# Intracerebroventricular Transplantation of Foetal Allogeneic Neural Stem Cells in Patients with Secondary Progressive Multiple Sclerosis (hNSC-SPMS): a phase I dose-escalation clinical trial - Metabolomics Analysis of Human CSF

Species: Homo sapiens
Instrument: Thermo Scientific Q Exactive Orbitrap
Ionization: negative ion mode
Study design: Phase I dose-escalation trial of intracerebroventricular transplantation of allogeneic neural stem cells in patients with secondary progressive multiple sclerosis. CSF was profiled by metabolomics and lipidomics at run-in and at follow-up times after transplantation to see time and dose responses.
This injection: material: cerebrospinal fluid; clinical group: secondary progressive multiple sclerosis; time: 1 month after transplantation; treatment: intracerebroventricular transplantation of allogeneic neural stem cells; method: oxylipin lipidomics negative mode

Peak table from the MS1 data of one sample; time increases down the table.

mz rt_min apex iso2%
105.9346 0.48 2.0e4 -
223.1198 0.49 2.3e4 -
521.0830 0.49 2.2e4 -
248.1407 0.49 2.2e4 -
103.0137 0.49 2.1e4 -
243.1603 0.49 2.0e4 -
132.0656 0.50 2.6e4 -
242.0555 0.50 2.3e4 -
132.0445 0.50 2.2e4 -
315.0418 0.50 2.6e4 -
170.0815 0.50 2.3e4 -
201.1129 0.50 2.2e4 -
223.1086 0.50 2.2e4 -
571.1124 0.50 2.0e4 -
181.9178 0.50 2.0e4 -
122.8930 0.51 2.5e4 -
122.0600 0.51 2.3e4 -
207.9492 0.51 2.0e4 -
224.0316 0.52 5.9e4 -
140.0819 0.53 2.7e4 -
286.9577 0.54 4.9e4 -
122.9509 0.54 4.5e4 -
216.9951 0.54 4.2e4 -
210.9498 0.54 3.5e4 -
261.0470 0.54 3.5e4 -
185.0301 0.54 3.4e4 -
234.1248 0.54 3.3e4 -
201.0252 0.54 3.1e4 -
166.0865 0.54 2.3e4 -
171.0142 0.54 2.9e5 14
402.9172 0.54 1.8e5 27
302.9298 0.54 1.3e5 -
217.0202 0.54 1.2e5 -
139.9830 0.54 7.9e4 -
294.9466 0.54 7.2e4 -
305.9277 0.54 4.9e4 -
243.0361 0.54 4.6e4 -
230.9089 0.54 4.6e4 -
297.8786 0.54 4.4e4 -
289.9234 0.54 4.0e4 -
302.9144 0.54 3.9e4 -
176.0922 0.54 3.3e4 -
309.9047 0.54 2.8e4 -
276.9142 0.55 2.9e5 43
114.9874 0.55 2.4e5 -
203.0044 0.55 2.4e5 -
129.0033 0.55 2.0e5 14
120.9536 0.55 1.4e5 -
136.9391 0.55 1.4e5 -
208.9607 0.55 1.2e5 -
255.9802 0.55 1.1e5 -
232.9235 0.55 1.1e5 -
126.9876 0.55 1.0e5 -
294.8803 0.55 1.0e5 -
290.9344 0.55 8.8e4 -
421.8884 0.55 8.6e4 -
256.9642 0.55 8.0e4 -
316.9854 0.55 6.8e4 -
247.9113 0.55 6.7e4 -
142.9826 0.55 5.7e4 -
390.9170 0.55 5.7e4 -
529.0912 0.55 5.5e4 -
376.9108 0.55 5.4e4 -
265.8776 0.55 5.1e4 -
391.8840 0.55 4.7e4 -
229.0204 0.55 4.7e4 -
280.9129 0.55 4.5e4 -
247.0312 0.55 4.2e4 -
369.9605 0.55 3.6e4 -
266.9251 0.55 3.4e4 -
310.9862 0.55 3.3e4 -
330.9495 0.55 3.3e4 -
219.8453 0.55 2.8e4 -
225.1243 0.55 2.7e4 -
322.9418 0.55 2.3e5 30
278.9252 0.55 1.1e5 -
231.9162 0.55 9.8e4 -
263.9176 0.55 6.8e4 -
359.9456 0.55 6.3e4 -
146.9696 0.55 6.2e4 -
308.9052 0.55 6.1e4 -
314.9701 0.55 5.9e4 -
260.9188 0.55 5.7e4 -
243.9800 0.55 5.6e4 -
175.9680 0.55 4.9e4 -
197.0050 0.55 3.8e4 -
280.9223 0.55 3.7e4 -
143.0191 0.55 3.6e4 -
331.0013 0.55 3.6e4 -
168.9985 0.55 3.3e4 -
325.8890 0.55 3.2e4 -
423.8859 0.55 3.1e4 -
220.9239 0.55 3.1e4 -
217.9695 0.55 2.9e4 -
262.9304 0.56 3.1e5 60
131.9834 0.56 2.7e5 -
284.9957 0.56 2.0e5 30
389.8870 0.56 2.0e5 -
164.9342 0.56 2.0e5 -
418.8897 0.56 1.8e5 49
307.9074 0.56 1.7e5 -
384.9606 0.56 1.5e5 -
358.9449 0.56 1.5e5 -
500.9206 0.56 1.4e5 -
164.9437 0.56 1.3e5 -
159.9811 0.56 1.1e5 -
276.9543 0.56 1.0e5 -
472.9252 0.56 1.0e5 -
501.9214 0.56 9.9e4 -
216.9690 0.56 9.8e4 -
502.9181 0.56 9.3e4 -
458.8696 0.56 7.7e4 -
184.9028 0.56 7.6e4 -
248.9191 0.56 7.2e4 -
361.8921 0.56 7.0e4 -
385.9620 0.56 6.8e4 -
360.9420 0.56 6.8e4 -
473.9263 0.56 6.2e4 -
474.9230 0.56 6.1e4 -
308.8864 0.56 5.9e4 -
398.9760 0.56 5.7e4 -
102.9874 0.56 5.4e4 -
421.8369 0.56 5.4e4 -
426.9193 0.56 5.3e4 -
253.9646 0.56 5.2e4 -
266.8855 0.56 5.2e4 -
503.8676 0.56 5.1e4 -
422.8870 0.56 5.1e4 -
313.9223 0.56 4.6e4 -
298.8845 0.56 4.3e4 -
330.9756 0.56 3.8e4 -
530.0919 0.56 3.7e4 -
116.9849 0.56 3.5e4 -
212.0049 0.56 3.3e4 -
378.9077 0.56 3.1e4 -
534.8693 0.56 3.1e4 -
300.0058 0.56 3.0e4 -
132.9801 0.56 2.9e5 -
155.9780 0.56 9.8e4 -
234.9351 0.56 7.1e4 -
154.9828 0.56 7.0e4 -
289.9495 0.56 6.7e4 -
200.9888 0.56 6.3e4 -
459.8712 0.56 5.2e4 -
273.9112 0.56 4.1e4 -
260.9511 0.56 3.8e4 -
205.0020 0.56 3.7e4 -
195.1135 0.56 3.7e4 -
255.1352 0.56 3.3e4 -
259.0787 0.57 1.1e5 -
426.9323 0.57 1.1e5 38
457.8745 0.57 9.3e4 -
380.9268 0.57 8.4e4 -
412.8763 0.57 7.4e4 -
279.9119 0.57 5.3e4 -
340.9467 0.58 3.0e5 28
270.9923 0.58 1.5e5 -
343.8938 0.58 1.4e5 -
232.9317 0.58 1.0e5 -
285.0079 0.58 6.8e4 -
680.0577 0.58 3.4e4 -
411.8811 0.58 2.1e5 -
173.1035 0.58 2.0e5 -
292.9747 0.58 1.8e5 -
406.9673 0.58 1.6e5 -
297.9007 0.58 1.5e5 -
380.9393 0.58 1.3e5 -
440.8838 0.58 1.3e5 -
428.9486 0.58 9.8e4 -
338.9798 0.58 9.3e4 -
360.9619 0.58 8.5e4 -
192.9282 0.58 6.8e4 -
547.8563 0.58 6.3e4 -
173.0299 0.58 5.3e4 -
164.9562 0.58 4.5e4 -
116.9330 0.58 4.4e4 -
463.0413 0.58 4.0e4 -
680.8838 0.59 2.9e5 30
258.9159 0.59 2.3e5 -
748.8711 0.59 2.2e5 -
241.0916 0.59 1.7e5 -
433.8753 0.59 1.6e5 -
501.8631 0.59 1.6e5 -
254.9263 0.59 1.5e5 -
329.9017 0.59 1.4e5 -
261.9142 0.59 1.0e5 -
582.8782 0.59 8.0e4 -
378.9176 0.59 7.2e4 -
465.8763 0.59 6.9e4 -
196.9712 0.59 6.8e4 -
420.9831 0.59 6.6e4 -
464.8783 0.59 6.5e4 -
142.9951 0.59 5.6e4 -
514.8916 0.59 5.5e4 -
309.0796 0.59 5.4e4 -
398.8858 0.59 5.2e4 -
507.8758 0.59 5.1e4 -
151.0113 0.59 3.6e4 -
397.8889 0.59 3.2e5 -
171.0266 0.59 2.7e5 -
496.9499 0.59 2.6e5 -
598.8530 0.59 1.8e5 -
462.8784 0.59 1.7e5 -
396.8911 0.59 1.6e5 -
530.8657 0.59 1.5e5 -
322.9043 0.59 1.3e5 -
224.9990 0.59 1.2e5 -
734.8283 0.59 1.2e5 -
322.9139 0.59 1.1e5 -
569.8504 0.59 1.1e5 -
582.1417 0.59 1.0e5 -
328.9039 0.59 9.7e4 -
637.8373 0.59 9.2e4 -
129.9746 0.59 8.6e4 -
371.9011 0.59 7.9e4 -
171.0015 0.59 6.2e4 -
392.8957 0.59 6.1e4 -
532.8674 0.59 5.4e4 -
600.8540 0.59 5.3e4 -
358.9587 0.59 4.7e4 -
616.8455 0.59 4.4e4 -
142.0400 0.59 3.5e4 -
564.9375 0.60 2.8e5 -
632.9251 0.60 2.7e5 -
428.9616 0.60 2.5e5 -
781.8628 0.60 2.5e5 -
700.9124 0.60 2.0e5 -
254.9168 0.60 1.9e5 -
768.8994 0.60 1.7e5 -
578.9527 0.60 1.6e5 -
649.0163 0.60 1.4e5 -
666.8407 0.60 1.4e5 -
213.0850 0.60 1.3e5 -
747.8693 0.60 1.3e5 -
717.0043 0.60 1.3e5 -
581.0293 0.60 1.2e5 -
621.0106 0.60 1.1e5 -
377.0667 0.60 9.9e4 -
445.0546 0.60 9.7e4 -
513.0411 0.60 9.2e4 -
756.9862 0.60 9.1e4 -
349.0608 0.60 8.7e4 -
553.0236 0.60 8.4e4 -
784.9922 0.60 8.2e4 -
304.9481 0.60 7.8e4 -
786.8397 0.60 7.7e4 -
718.8532 0.60 7.5e4 -
390.9028 0.60 7.4e4 -
390.8905 0.60 6.8e4 -
594.8533 0.60 6.5e4 -
154.9952 0.60 6.3e4 -
669.8389 0.60 5.8e4 -
494.9335 0.60 5.3e4 -
290.9713 0.60 4.7e4 -
236.1404 0.60 4.1e4 -
468.8965 0.61 3.1e5 -
690.8800 0.61 2.3e5 -
400.9091 0.61 1.8e5 -
688.9981 0.61 1.4e5 -
485.0353 0.61 1.2e5 -
417.0482 0.61 1.2e5 -
131.0814 0.61 1.1e5 -
650.8653 0.61 9.8e4 -
182.9764 0.61 6.3e4 -
222.0491 0.61 6.1e4 -
556.8743 0.61 1.9e5 -
488.8874 0.61 1.5e5 -
354.9093 0.62 3.0e5 -
664.7005 0.62 2.4e5 -
350.9454 0.62 2.4e5 -
726.6492 0.62 2.1e5 -
724.6558 0.62 1.8e5 -
332.8547 0.62 1.8e5 -
292.8181 0.63 2.8e5 -
602.7038 0.63 2.8e5 -
342.9135 0.63 2.8e5 -
262.9302 0.63 2.7e5 -
714.6276 0.63 2.6e5 -
294.8147 0.63 2.5e5 -
266.8641 0.63 2.4e5 -
186.9287 0.63 2.3e5 -
544.7448 0.63 2.1e5 -
350.7765 0.63 1.9e5 -
774.5833 0.63 1.8e5 -
468.8596 0.63 1.3e5 -
408.9042 0.63 1.1e5 -
476.7572 0.63 3.0e5 -
408.7699 0.63 2.8e5 -
660.6620 0.63 2.8e5 -
176.8999 0.63 2.7e5 -
716.6245 0.63 2.6e5 -
334.8820 0.63 2.3e5 -
644.6427 0.63 2.2e5 -
214.9701 0.63 2.2e5 -
654.6720 0.63 2.1e5 -
594.6720 0.63 2.1e5 -
260.9635 0.63 2.0e5 -
302.8468 0.63 2.0e5 -
718.6213 0.63 1.9e5 -
324.8228 0.63 1.9e5 -
398.8750 0.63 1.9e5 -
604.6542 0.63 1.7e5 -
516.7894 0.63 1.6e5 -
632.7065 0.63 1.5e5 -
308.0987 0.63 1.4e5 -
224.8648 0.63 1.3e5 -
642.7363 0.63 1.1e5 -
154.9177 0.63 1.0e5 -
708.5927 0.64 3.2e5 -
156.9982 0.64 3.1e5 -
704.5992 0.64 3.0e5 -
274.9264 0.64 2.3e5 -
206.9079 0.64 2.3e5 -
766.5513 0.64 2.1e5 -
400.8721 0.64 2.0e5 -
120.9535 0.64 2.0e5 -
764.5541 0.64 2.0e5 -
292.8529 0.64 1.9e5 -
350.8112 0.64 1.9e5 -
478.7070 0.64 1.9e5 -
458.8312 0.64 1.7e5 -
392.8407 0.64 1.7e5 -
164.9085 0.64 1.6e5 -
682.6327 0.64 1.6e5 -
574.7482 0.64 1.6e5 -
606.6517 0.64 1.5e5 -
634.7032 0.64 1.3e5 -
776.5800 0.64 1.3e5 -
546.6947 0.64 1.1e5 -
390.8435 0.64 3.2e5 -
642.6008 0.64 3.1e5 -
634.6137 0.64 3.0e5 -
388.8464 0.64 2.8e5 -
596.6222 0.64 2.5e5 -
700.5592 0.64 2.4e5 -
594.6250 0.64 2.3e5 -
756.5223 0.64 2.3e5 -
264.8670 0.64 2.2e5 -
754.5258 0.64 2.2e5 -
468.7255 0.64 2.0e5 -
663.5713 0.64 2.0e5 -
352.7736 0.64 1.8e5 -
208.9049 0.64 1.7e5 -
536.6664 0.64 1.6e5 -
586.6412 0.64 1.6e5 -
480.7048 0.64 1.5e5 -
654.5826 0.64 1.4e5 -
322.8257 0.64 1.4e5 -
504.7638 0.64 1.4e5 -
758.5176 0.64 1.4e5 -
609.6287 0.64 1.3e5 -
284.8209 0.64 1.2e5 -
762.5586 0.64 1.1e5 -
658.5561 0.65 2.6e5 -
257.0753 0.65 2.1e5 -
566.7166 0.65 1.8e5 -
622.6775 0.65 1.5e5 -
538.6634 0.65 1.4e5 -
264.9274 0.65 1.3e5 -
647.1285 0.65 3.2e5 -
662.5731 0.65 1.8e5 -
633.5939 0.65 1.6e5 -
598.6209 0.65 1.5e5 -
604.6143 0.65 1.5e5 -
446.8050 0.65 1.2e5 -
670.6848 0.66 2.9e5 -
530.6312 0.66 2.7e5 -
556.7633 0.66 2.4e5 -
692.5271 0.66 2.1e5 -
316.7910 0.66 1.8e5 -
656.5581 0.66 1.6e5 -
440.8459 0.66 1.4e5 -
786.6038 0.66 1.3e5 -
277.8361 0.66 1.2e5 -
788.4318 0.66 3.1e5 -
492.8135 0.66 3.1e5 -
380.8904 0.66 2.9e5 -
472.6729 0.66 2.2e5 -
400.7381 0.66 1.8e5 -
410.7208 0.66 1.8e5 -
739.4845 0.66 1.5e5 -
642.5556 0.66 1.4e5 -
532.6294 0.66 1.2e5 -
660.5540 0.66 1.1e5 -
260.9793 0.67 3.2e5 -
707.4852 0.67 2.8e5 -
651.5463 0.67 2.5e5 -
655.5396 0.67 2.4e5 -
614.7219 0.67 2.3e5 -
657.5587 0.67 2.2e5 -
112.9217 0.67 2.0e5 -
648.1291 0.67 1.9e5 -
681.5250 0.67 1.9e5 -
304.7652 0.67 1.8e5 -
682.5454 0.67 1.8e5 -
582.5998 0.67 1.7e5 -
306.7625 0.67 1.6e5 -
769.4633 0.67 1.4e5 -
524.6409 0.67 1.3e5 -
740.4842 0.67 1.2e5 -
